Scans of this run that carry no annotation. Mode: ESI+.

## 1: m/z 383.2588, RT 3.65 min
75.0261|0.034
167.0230|0.035
170.0154|0.034
191.0570|0.035
198.0841|0.058
204.0837|0.043
205.9693|0.048
240.1218|0.040
278.9666|0.039
286.1376|0.034
307.1348|0.045
311.1375|0.039
321.9147|0.035
323.0910|0.034
335.9076|0.040
354.2017|0.045
365.1384|0.042
365.2406|0.034
381.0629|0.053
381.2405|0.230
381.3335|0.035
383.2585|1.000

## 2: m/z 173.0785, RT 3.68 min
132.0120|0.080
132.0567|0.057
133.0048|0.080
133.9227|0.070
143.9987|0.060
149.0160|0.073
150.0207|0.163
173.0791|1.000

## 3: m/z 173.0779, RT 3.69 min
114.0560|0.062
121.0340|0.075
127.0371|0.062
130.0589|0.102
131.0332|0.115
149.0214|0.075
155.1466|0.053
162.0330|0.140
170.9999|0.081
173.0782|1.000

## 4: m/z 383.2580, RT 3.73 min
135.0313|0.041
143.0526|0.030
171.0493|0.044
204.0214|0.053
208.1116|0.060
209.0344|0.050
219.1029|0.032
239.1701|0.033
240.9984|0.033
242.9850|0.038
301.0797|0.041
316.1636|0.072
325.0132|0.035
327.0067|0.032
352.9169|0.033
354.7327|0.045
359.2452|0.059
360.1566|0.048
364.9188|0.035
365.1886|0.039
381.2368|0.402
383.2587|1.000

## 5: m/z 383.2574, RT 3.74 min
157.0666|0.028
168.9830|0.025
195.0160|0.025
215.9756|0.028
225.1053|0.027
226.1861|0.028
233.0591|0.031
249.2561|0.036
286.1150|0.030
298.9968|0.043
307.2462|0.031
315.7287|0.037
331.0393|0.047
335.0374|0.028
336.1594|0.025
339.0855|0.028
355.0341|0.032
355.2216|0.030
362.8068|0.028
365.7701|0.028
381.2444|0.474
383.2600|1.000

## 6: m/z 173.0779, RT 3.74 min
84.9641|0.070
104.0091|0.085
109.0992|0.096
112.9393|0.062
125.9857|0.118
130.0662|0.114
132.0002|0.085
140.9538|0.081
149.0239|0.070
149.9416|0.088
150.0136|0.467
151.0211|0.081
151.9392|0.103
168.9104|0.085
170.0110|0.081
173.0812|1.000

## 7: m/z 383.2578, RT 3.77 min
75.0246|0.045
120.0965|0.028
148.8288|0.022
225.0108|0.024
228.0198|0.024
229.1277|0.032
248.9322|0.024
264.9851|0.025
265.2714|0.020
270.0681|0.020
289.6951|0.025
295.9984|0.033
316.8781|0.023
335.0788|0.022
349.3017|0.022
351.0098|0.025
359.1984|0.023
363.2740|0.021
372.9846|0.023
378.2686|0.023
381.2458|0.322
383.2588|1.000

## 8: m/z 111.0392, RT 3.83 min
78.0007|0.286
87.0036|0.625
88.0256|0.562
96.0085|0.741
96.1017|0.259
97.0296|1.000
99.0117|0.482
100.0312|0.214
108.0200|0.277

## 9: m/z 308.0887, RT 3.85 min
75.0253|0.073
77.0221|0.068
79.0459|0.044
93.0376|0.063
95.0509|0.039
151.0348|0.035
171.0394|0.136
200.1110|0.036
202.8722|0.042
209.0063|0.041
209.1191|0.038
221.1306|0.038
222.0102|0.035
257.0445|0.042
285.0291|0.084
285.0721|0.861
285.1657|0.039
286.0699|0.164
288.1306|0.037
303.0846|1.000
305.0764|0.047
308.0897|0.386

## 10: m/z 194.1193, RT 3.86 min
95.0158|0.095
112.0722|0.095
117.9957|0.116
131.0027|0.116
134.0153|0.108
135.0448|0.199
137.9221|0.095
149.0101|0.075
151.9380|0.091
152.8926|0.079
152.9746|0.095
152.9904|0.108
167.0683|0.257
169.0985|0.116
172.9534|0.104
175.0903|0.116
177.1358|0.120
181.1038|0.137
183.0274|0.191
187.0713|0.145
188.9654|0.162
194.1190|1.000

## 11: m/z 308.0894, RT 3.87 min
77.0235|0.054
77.0356|0.030
125.0200|0.033
151.0370|0.034
152.0389|0.056
171.0412|0.074
266.9817|0.039
268.1204|0.030
274.0984|0.047
284.1926|0.034
285.0729|1.000
286.0759|0.210
303.0822|0.672
304.0886|0.100
305.0887|0.089
306.2439|0.050
308.0892|0.434

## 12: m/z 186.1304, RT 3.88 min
85.1016|0.092
127.0888|0.150
128.9624|0.131
129.0169|0.054
134.0126|0.058
143.9552|0.112
145.0012|0.104
146.9646|0.081
146.9973|0.138
154.0493|0.077
161.0161|0.065
163.1116|1.000
163.9360|0.062
177.0148|0.158
181.1292|0.258
181.9432|0.285
182.1247|0.081
186.1316|0.212

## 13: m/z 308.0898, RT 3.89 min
77.0396|0.031
94.0381|0.033
95.0182|0.076
97.1002|0.035
125.0209|0.059
125.0325|0.062
135.0410|0.036
147.0403|0.045
147.0653|0.049
153.0034|0.048
171.0137|0.031
266.3139|0.040
274.9379|0.073
284.1961|0.035
285.0146|0.036
285.0729|1.000
286.0733|0.185
303.0851|0.923
304.0868|0.198
305.0966|0.076
306.1871|0.041
308.0862|0.247

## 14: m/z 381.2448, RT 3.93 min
87.0411|0.103
204.9195|0.133
223.1132|0.094
251.7751|0.118
253.0482|0.086
254.9719|0.106
263.9366|0.083
301.0125|0.065
309.1009|0.100
311.1701|0.068
340.9706|0.080
345.0079|0.065
348.9185|0.086
357.2677|0.089
361.2204|0.130
361.2564|0.065
362.2195|0.065
363.0173|0.074
372.2646|0.068
379.1416|0.080
379.2333|0.089
381.2442|1.000

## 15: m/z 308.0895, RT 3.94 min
75.0253|0.060
79.0228|0.034
93.0356|0.039
125.0192|0.039
171.0125|0.031
171.0396|0.039
261.0379|0.037
285.0725|1.000
286.0747|0.116
303.0844|0.827
304.0915|0.108
308.0878|0.225

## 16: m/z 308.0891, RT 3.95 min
163.0172|0.054
232.9645|0.046
267.0638|0.050
285.0736|1.000
286.0754|0.209
303.0841|0.746
304.0805|0.125
308.0888|0.254

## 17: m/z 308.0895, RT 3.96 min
77.0234|0.050
93.0362|0.041
95.0332|0.034
95.0520|0.041
145.0242|0.034
149.0153|0.032
163.1203|0.032
171.0441|0.090
217.0333|0.032
233.0955|0.033
243.0320|0.047
261.9987|0.031
269.1426|0.037
285.0757|1.000
286.0736|0.234
293.0551|0.044
293.2057|0.031
296.0731|0.042
303.0817|0.723
304.0836|0.130
305.0670|0.042
308.0883|0.244

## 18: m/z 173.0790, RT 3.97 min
84.9624|0.065
103.0765|0.082
121.0662|0.062
130.0604|0.094
132.9074|0.065
138.0635|0.127
145.0098|0.065
145.9888|0.099
148.0666|0.088
150.0104|0.309
151.9377|0.065
155.9835|0.079
161.0216|0.099
173.0795|1.000

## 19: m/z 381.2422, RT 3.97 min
176.0209|0.049
191.0549|0.047
197.0071|0.046
198.9788|0.061
200.9593|0.046
202.9557|0.047
236.9377|0.049
256.0076|0.051
307.0605|0.082
320.2339|0.046
322.0180|0.053
331.0178|0.061
331.1742|0.056
336.9188|0.070
338.2249|0.075
355.9632|0.054
359.0690|0.046
359.2472|0.047
359.3382|0.044
361.0089|0.056
379.2453|0.053
381.2439|1.000

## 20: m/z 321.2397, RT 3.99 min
135.0011|0.145
166.0580|0.096
186.1018|0.123
212.1341|0.110
230.9948|0.075
247.9852|0.114
257.9960|0.232
271.1833|0.092
279.8607|0.123
281.1538|0.101
285.2194|0.092
288.8864|0.206
290.0948|0.118
293.1086|0.136
298.0863|0.066
300.2070|0.140
319.2198|0.215
321.2408|1.000

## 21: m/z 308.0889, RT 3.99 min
75.0252|0.166
77.0448|0.043
111.0448|0.061
144.0816|0.034
145.0263|0.034
164.0734|0.034
170.9981|0.037
214.1265|0.034
222.1142|0.039
224.2529|0.036
248.1862|0.036
261.0354|0.060
265.9883|0.038
267.0685|0.085
285.0345|0.069
285.0708|1.000
286.0757|0.188
291.1999|0.035
297.9448|0.046
303.0834|0.885
304.0879|0.069
308.0925|0.139

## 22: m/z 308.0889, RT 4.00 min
93.0368|0.042
151.0350|0.032
171.0398|0.059
267.0632|0.057
285.0734|1.000
286.0744|0.181
287.0725|0.037
303.0834|0.762
304.0822|0.081
305.0840|0.032
308.0885|0.236

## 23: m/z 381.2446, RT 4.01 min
84.0806|0.055
136.9900|0.042
137.1312|0.053
208.1217|0.076
259.0169|0.044
273.1281|0.055
277.0041|0.064
286.0945|0.051
288.1211|0.044
295.1420|0.055
297.0818|0.055
304.1195|0.044
317.1622|0.049
318.0952|0.070
334.1997|0.044
343.1807|0.059
351.2908|0.049
353.2041|0.051
363.2350|0.064
365.2696|0.083
379.2201|0.066
381.2409|1.000

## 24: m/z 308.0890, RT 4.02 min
75.0250|0.035
77.0399|0.033
274.0959|0.030
285.0728|1.000
286.0765|0.132
287.0785|0.045
303.0834|0.754
304.0861|0.110
305.0901|0.055
308.0884|0.329

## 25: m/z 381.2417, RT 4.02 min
75.0422|0.046
82.0315|0.057
140.9965|0.044
206.8826|0.057
224.9483|0.063
229.0338|0.039
235.9838|0.039
263.1518|0.046
268.9845|0.052
271.0345|0.052
274.8775|0.044
303.1569|0.059
333.0267|0.048
338.8975|0.057
339.0442|0.057
349.6582|0.068
353.1989|0.041
358.1609|0.070
358.8961|0.078
363.2306|0.126
379.1559|0.041
381.2443|1.000

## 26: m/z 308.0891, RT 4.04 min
77.0411|0.120
285.0738|1.000
286.0757|0.141
287.0742|0.046
303.0822|0.755
304.0868|0.168
308.0901|0.265

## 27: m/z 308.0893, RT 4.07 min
77.0398|0.060
171.0427|0.039
267.0611|0.071
285.0350|0.031
285.0722|1.000
286.0771|0.119
303.0815|0.627
304.0840|0.137
308.0898|0.282

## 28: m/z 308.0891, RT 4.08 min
75.0251|0.120
93.0341|0.031
125.0235|0.084
151.0291|0.059
171.0399|0.153
211.9242|0.031
212.1235|0.034
212.9518|0.034
214.9918|0.035
218.1172|0.056
221.1514|0.061
243.0345|0.046
245.0877|0.035
252.9404|0.052
267.0584|0.056
276.0690|0.030
281.9383|0.031
285.0734|1.000
286.0711|0.179
303.0807|0.518
304.0872|0.093

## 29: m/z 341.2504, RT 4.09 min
77.0060|0.259
80.0596|0.116
141.0759|0.143
146.0730|0.125
149.0132|0.134
157.0645|0.130
158.0858|0.130
171.0868|0.134
175.0986|0.152
211.1490|0.143
213.1213|0.125
218.1261|0.143
247.0870|0.134
250.8810|0.125
265.0072|0.196
298.2821|0.228
314.9629|0.138
321.2397|0.121
323.2452|0.527
325.2505|0.496
339.0857|0.121
341.2508|1.000

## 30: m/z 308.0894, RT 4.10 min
77.0414|0.047
151.0366|0.063
171.0400|0.068
267.0674|0.053
285.0731|1.000
286.0758|0.174
289.2043|0.036
303.0835|0.780
304.0840|0.110
308.0877|0.183

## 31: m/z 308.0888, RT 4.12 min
145.0232|0.035
151.0369|0.035
171.0428|0.072
267.0601|0.059
285.0738|1.000
286.0758|0.118
303.0837|0.449
304.0929|0.071
308.0896|0.337

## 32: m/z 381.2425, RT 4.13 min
80.9463|0.043
182.0286|0.043
191.9561|0.035
222.2554|0.038
229.0511|0.045
244.9390|0.056
264.9055|0.033
270.1180|0.057
294.8201|0.036
305.1321|0.042
307.9654|0.040
313.0080|0.049
319.1454|0.040
319.2293|0.038
345.1009|0.049
345.2524|0.045
349.3369|0.038
359.2534|0.049
361.7233|0.042
368.0293|0.042
379.2783|0.040
381.2455|1.000

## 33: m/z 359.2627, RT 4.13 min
95.0189|0.108
121.0765|0.121
133.0332|0.221
142.1356|0.117
149.1137|0.100
161.0564|0.100
188.0419|0.121
222.9476|0.104
230.0001|0.125
251.2358|0.104
283.0863|0.108
301.8760|0.129
309.1482|0.100
311.1306|0.146
323.2469|0.337
325.2610|0.133
339.2336|0.246
341.2549|1.000
342.2514|0.308
348.1242|0.121
354.1574|0.104
357.2350|0.192

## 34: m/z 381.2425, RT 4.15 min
180.9756|0.034
192.9957|0.037
206.1118|0.037
221.1429|0.029
249.1186|0.043
250.9749|0.038
254.7624|0.041
268.8746|0.049
271.0814|0.029
293.9790|0.040
301.1798|0.029
302.9524|0.038
307.1751|0.031
311.1920|0.035
316.0065|0.041
321.0197|0.047
343.1129|0.037
352.0634|0.049
356.2403|0.059
359.0052|0.031
379.2323|0.049
381.2431|1.000

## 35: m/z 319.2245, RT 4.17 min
158.9345|0.824
164.0144|1.000
227.0378|0.794
275.0249|0.677
277.1399|0.471
295.1625|0.647
297.1049|0.618
301.0691|0.559
303.1593|0.883
317.1151|0.559

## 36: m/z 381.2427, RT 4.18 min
98.9824|0.078
121.0642|0.062
152.9457|0.068
159.0087|0.081
179.1488|0.073
207.1020|0.060
217.0748|0.078
243.1371|0.065
263.0991|0.062
278.0802|0.083
281.0422|0.078
292.0638|0.081
317.9626|0.086
331.2170|0.065
347.6783|0.068
351.9060|0.073
365.2530|0.101
366.2497|0.068
371.2327|0.065
378.7255|0.094
379.2116|0.060
381.2433|1.000

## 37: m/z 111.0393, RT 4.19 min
87.0058|0.234
88.0016|0.152
90.9464|0.120
96.0110|1.000
96.9944|0.247
97.0286|0.652
102.0261|0.184
107.0189|0.222

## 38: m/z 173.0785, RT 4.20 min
122.0206|0.102
130.0645|0.095
130.9989|0.051
131.9315|0.058
131.9979|0.044
148.0202|0.046
149.9423|0.195
150.0140|0.029
158.9756|0.095
166.9900|0.046
169.9486|0.049
173.0779|1.000

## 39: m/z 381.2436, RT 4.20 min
85.0978|0.097
98.9823|0.065
120.0701|0.117
133.0320|0.099
149.0132|0.055
204.0916|0.091
211.1023|0.060
219.1384|0.063
229.0082|0.078
264.8814|0.060
267.0851|0.094
278.1812|0.078
287.0126|0.057
311.1315|0.060
335.1381|0.089
339.1934|0.091
348.8782|0.070
349.2285|0.057
353.0510|0.073
376.1197|0.060
379.2285|0.073
381.2422|1.000

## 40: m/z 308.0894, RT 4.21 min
75.0279|0.073
95.0311|0.032
125.0193|0.032
139.0359|0.030
267.0647|0.071
285.0406|0.046
285.0736|1.000
286.0753|0.122
287.1190|0.031
303.0845|0.627
304.0888|0.134
308.0909|0.270

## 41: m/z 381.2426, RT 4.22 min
139.0078|0.144
170.9599|0.144
200.9421|0.121
210.1564|0.139
234.9512|0.103
237.0448|0.139
244.9859|0.121
264.2690|0.099
269.1257|0.085
272.8836|0.085
281.0152|0.117
288.9310|0.148
295.9617|0.099
337.1455|0.108
339.1051|0.108
357.2314|0.103
362.0803|0.117
365.3108|0.121
379.1912|0.135
379.2173|0.094
379.2704|0.094
381.2435|1.000

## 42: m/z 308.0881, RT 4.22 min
282.9509|0.033
284.6957|0.034
285.0020|0.036
285.0729|1.000
286.0768|0.144
303.0857|0.462
304.0871|0.121
308.0893|0.315

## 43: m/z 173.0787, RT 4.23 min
84.9612|0.028
107.0192|0.040
121.0339|0.077
132.8772|0.038
149.9398|0.125
150.0133|0.144
155.1449|0.040
157.9942|0.071
173.0771|1.000

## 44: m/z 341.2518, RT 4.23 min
81.0717|0.250
95.0157|0.167
111.0246|0.145
117.0327|0.087
125.0282|0.091
147.0479|0.105
163.0954|0.105
197.1895|0.123
211.2047|0.112
217.1223|0.101
245.0598|0.091
256.0527|0.101
258.1940|0.145
272.0794|0.101
277.0772|0.101
305.2300|0.123
323.2442|0.207
325.2606|0.239
326.2718|0.101
330.0995|0.109
339.2375|0.156
341.2531|1.000

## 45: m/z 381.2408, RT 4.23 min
82.9431|0.064
140.9957|0.084
150.9553|0.058
184.9760|0.093
187.0557|0.105
191.0440|0.058
220.9198|0.099
236.0490|0.073
243.0099|0.070
267.0710|0.058
273.0893|0.076
294.8732|0.096
299.0925|0.076
305.9471|0.070
312.1642|0.084
326.9677|0.081
334.1180|0.070
334.1700|0.070
336.1121|0.064
379.0973|0.116
379.2257|0.078
381.2442|1.000

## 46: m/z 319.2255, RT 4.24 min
95.0820|0.117
121.1025|0.158
123.0841|0.098
154.9398|0.053
157.0218|0.106
159.0060|0.106
190.9673|0.109
192.9100|0.094
216.8582|0.091
235.9656|0.102
251.2931|0.042
255.2377|0.102
256.9006|0.053
265.2512|0.076
275.2010|0.079
284.1050|0.136
286.1444|0.113
289.1431|0.076
294.9847|0.079
302.0112|0.076
319.2263|1.000

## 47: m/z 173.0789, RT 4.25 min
77.0048|0.056
115.0421|0.120
115.0754|0.048
117.0543|0.064
122.0137|0.067
131.9287|0.036
132.9586|0.070
138.1301|0.050
141.0897|0.095
148.9674|0.045
149.0118|0.062
149.9424|0.070
150.0135|0.078
151.0183|0.067
151.9425|0.081
161.9912|0.078
167.0280|0.045
170.0686|0.090
173.0777|1.000

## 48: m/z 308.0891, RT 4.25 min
75.0269|0.034
95.0347|0.037
123.0403|0.035
139.0420|0.032
153.0499|0.034
171.0332|0.037
183.0599|0.033
261.0384|0.046
267.0621|0.092
285.0233|0.031
285.0732|1.000
286.0766|0.261
287.0742|0.038
303.0830|0.774
304.0876|0.050
305.0604|0.048
308.0920|0.289

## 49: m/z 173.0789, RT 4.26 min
122.0157|0.082
131.9285|0.116
140.0287|0.092
149.9381|0.266
151.9437|0.099
155.0474|0.041
166.0004|0.099
167.0434|0.075
167.9482|0.123
167.9890|0.096
173.0778|1.000

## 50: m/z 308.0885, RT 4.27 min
75.0249|0.031
77.0436|0.071
95.0333|0.037
160.9970|0.033
171.0131|0.036
171.0440|0.049
235.7495|0.041
285.0726|1.000
286.0712|0.093
303.0838|0.553
304.0918|0.063
305.0854|0.036
308.0869|0.299

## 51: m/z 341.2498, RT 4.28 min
95.0158|0.109
95.0847|0.304
97.0749|0.109
125.0249|0.143
141.1287|0.109
143.0511|0.128
145.0647|0.147
155.1482|0.124
171.0393|0.117
207.0160|0.113
248.9027|0.143
269.0836|0.102
297.0150|0.124
304.9704|0.113
307.2117|0.113
317.0248|0.120
323.2202|0.248
324.1821|0.113
325.2625|0.135
327.2879|0.105
329.2055|0.105
341.2531|1.000

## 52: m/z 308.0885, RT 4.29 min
75.0262|0.039
77.0204|0.045
95.0558|0.049
171.0390|0.042
261.0368|0.032
261.0510|0.031
284.1936|0.046
285.0720|1.000
286.0742|0.136
303.0388|0.036
303.0831|0.481
304.0896|0.062
308.0890|0.200

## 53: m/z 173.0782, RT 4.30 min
122.0212|0.078
140.0304|0.044
149.9422|0.140
150.0113|0.099
157.9941|0.130
158.0484|0.065
167.9482|0.099
173.0791|1.000

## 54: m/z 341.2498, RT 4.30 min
77.0023|0.127
113.0276|0.094
113.9640|0.135
147.0452|0.114
153.1660|0.106
163.0493|0.094
210.9548|0.110
217.9600|0.094
240.0812|0.131
241.2247|0.110
247.2393|0.265
248.2507|0.163
267.9847|0.135
271.8707|0.094
272.0499|0.122
277.0993|0.110
283.0465|0.110
286.1751|0.102
323.2401|0.151
325.2529|0.180
339.2291|0.196
341.2505|1.000

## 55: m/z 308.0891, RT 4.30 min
75.0230|0.052
77.0414|0.048
97.0317|0.043
137.0418|0.036
170.0368|0.038
171.0420|0.071
172.9936|0.030
178.0463|0.043
187.0019|0.054
235.1006|0.034
267.3217|0.044
285.0730|1.000
286.0725|0.187
288.9710|0.037
295.6962|0.036
303.0457|0.082
303.0818|0.728
304.0874|0.127
308.0916|0.215

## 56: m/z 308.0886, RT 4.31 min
77.0198|0.030
77.0414|0.068
93.0349|0.050
95.0300|0.041
267.0623|0.102
285.0322|0.060
285.0735|1.000
286.0742|0.067
303.0826|0.536
304.0854|0.062
308.0861|0.204

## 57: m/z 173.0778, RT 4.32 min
84.9611|0.056
130.0607|0.089
130.9975|0.060
131.9276|0.051
132.0023|0.060
132.0990|0.063
146.0285|0.039
147.0024|0.048
150.0124|0.186
150.8978|0.063
159.0892|0.116
161.0616|0.070
167.9886|0.058
173.0777|1.000

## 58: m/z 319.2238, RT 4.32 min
80.9491|0.083
101.0645|0.051
119.0182|0.058
158.9297|0.087
176.0778|0.103
203.9920|0.096
209.0390|0.061
212.9470|0.090
230.9881|0.061
233.9482|0.099
238.9071|0.058
254.9276|0.093
255.2394|0.054
263.9673|0.051
267.0906|0.058
269.0137|0.096
272.1490|0.119
275.0323|0.083
282.9280|0.051
282.9583|0.080
295.0071|0.054
319.2222|1.000

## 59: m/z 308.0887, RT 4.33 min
125.0209|0.032
171.0385|0.078
267.0636|0.031
285.0714|1.000
286.0739|0.168
287.0743|0.036
303.0830|0.453
304.0871|0.063
308.0888|0.194

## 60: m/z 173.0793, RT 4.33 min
131.9254|0.069
132.0049|0.090
133.9715|0.083
134.0205|0.141
149.9357|0.065
150.0146|0.159
159.9683|0.087
167.9480|0.119
168.0262|0.069
173.0785|1.000

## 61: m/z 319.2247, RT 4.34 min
93.0700|0.093
197.0093|0.082
205.1626|0.061
212.9511|0.093
221.1338|0.118
241.0014|0.090
247.9329|0.079
249.1489|0.118
250.1476|0.086
255.2393|0.100
262.1001|0.111
263.2436|0.068
268.9323|0.115
269.1707|0.075
277.0999|0.068
278.1412|0.125
287.0891|0.061
297.0507|0.082
297.0698|0.093
301.1942|0.079
317.2078|0.065
319.2224|1.000

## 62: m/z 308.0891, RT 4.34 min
75.0264|0.097
77.0413|0.050
93.0382|0.040
95.0301|0.035
119.0275|0.032
151.0348|0.069
171.0424|0.113
267.0671|0.049
274.0991|0.033
285.0719|1.000
285.3572|0.034
286.0746|0.133
303.0832|0.754
304.0911|0.041
305.0779|0.033
308.0880|0.217

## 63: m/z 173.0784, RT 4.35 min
90.9793|0.085
100.9897|0.053
112.9947|0.063
149.9423|0.232
150.0164|0.376
151.9354|0.075
162.9936|0.100
163.2031|0.041
170.0667|0.094
173.0791|1.000

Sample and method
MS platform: maXis
Run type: blank
Data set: CalTech murine model autism study
Repository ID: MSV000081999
